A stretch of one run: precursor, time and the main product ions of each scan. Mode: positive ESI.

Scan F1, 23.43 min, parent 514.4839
88.0510; 100 / 458.1850; 47 / 458.5210; 45 / 384.9150; 25 /
496.3330; 22 / 402.2301; 19 / 100.0780; 19 / 384.4710; 15 /
401.4460; 12 / 400.0811; 11

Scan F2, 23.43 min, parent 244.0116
82.9751; 100 / 54.8941; 77 / 72.9831; 24 / 160.0161; 16 /
215.9050; 8 / 188.1230; 7 / 129.9110; 5 / 111.9700; 5 /
216.2050; 4 / 226.0041; 4

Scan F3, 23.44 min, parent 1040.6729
518.4321; 100 / 536.6380; 36 / 252.0680; 25 / 506.4130; 17 /
282.1280; 15 / 665.5420; 12 / 184.1400; 12 / 83.1000; 12 /
890.3780; 11 / 536.2610; 10

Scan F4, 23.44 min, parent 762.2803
184.0910; 100 / 355.0630; 47 / 356.9980; 42 / 388.9550; 40 /
494.8951; 32 / 355.9651; 25 / 476.9800; 22 / 360.9980; 19 /
299.0630; 16 / 358.9420; 15

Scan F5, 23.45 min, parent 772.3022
184.1140; 100 / 490.2960; 29 / 489.9170; 27 / 186.0430; 20 /
185.0070; 19 / 534.1110; 17 / 268.2550; 16 / 239.1251; 8 /
83.1150; 7 / 294.3160; 6

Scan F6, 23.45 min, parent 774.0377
184.0260; 100 / 508.8560; 33 / 267.2041; 27 / 424.7500; 26 /
466.9220; 24 / 714.0630; 21 / 221.0640; 20 / 354.9490; 19 /
576.8441; 18 / 490.0571; 14

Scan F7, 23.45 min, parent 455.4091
231.1920; 100 / 213.1080; 27 / 149.0800; 25 / 70.9820; 22 /
97.0451; 18 / 57.0200; 16 / 185.1500; 15 / 166.9691; 14 /
108.9470; 12 / 69.0050; 12

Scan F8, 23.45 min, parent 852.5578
283.0201; 100 / 569.5810; 39 / 184.1151; 31 / 572.6331; 12 /
574.5870; 12 / 668.5120; 8 / 573.3851; 6 / 184.9850; 5 /
571.5480; 4 / 265.0590; 4

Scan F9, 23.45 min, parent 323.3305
71.0310; 100 / 57.0230; 79 / 101.0200; 64 / 58.9240; 59 /
97.0290; 50 / 81.0350; 44 / 115.1270; 41 / 83.0280; 37 /
109.0110; 35 / 85.0470; 28

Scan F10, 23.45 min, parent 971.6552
570.7670; 100 / 295.3310; 41 / 777.3541; 38 / 823.3330; 26 /
156.9710; 23 / 709.1710; 22 / 939.6201; 20 / 897.2330; 19 /
528.6360; 19 / 403.1420; 18

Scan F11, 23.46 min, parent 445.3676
203.1040; 100 / 358.9901; 93 / 204.0960; 69 / 139.1221; 30 /
91.0340; 27 / 185.0461; 27 / 149.0260; 26 / 73.0101; 24 /
71.0441; 22 / 167.0600; 20

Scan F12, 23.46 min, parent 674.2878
407.9601; 100 / 94.9830; 14 / 184.0461; 14 / 81.0250; 8 /
71.0721; 8 / 83.0220; 7 / 85.0830; 6 / 109.0700; 6 /
123.1470; 4 / 267.1870; 4

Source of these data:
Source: Homo sapiens
Acquired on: Orbitrap Eclipse
Method: MS/MS in quadrupole linear ion trap
Material: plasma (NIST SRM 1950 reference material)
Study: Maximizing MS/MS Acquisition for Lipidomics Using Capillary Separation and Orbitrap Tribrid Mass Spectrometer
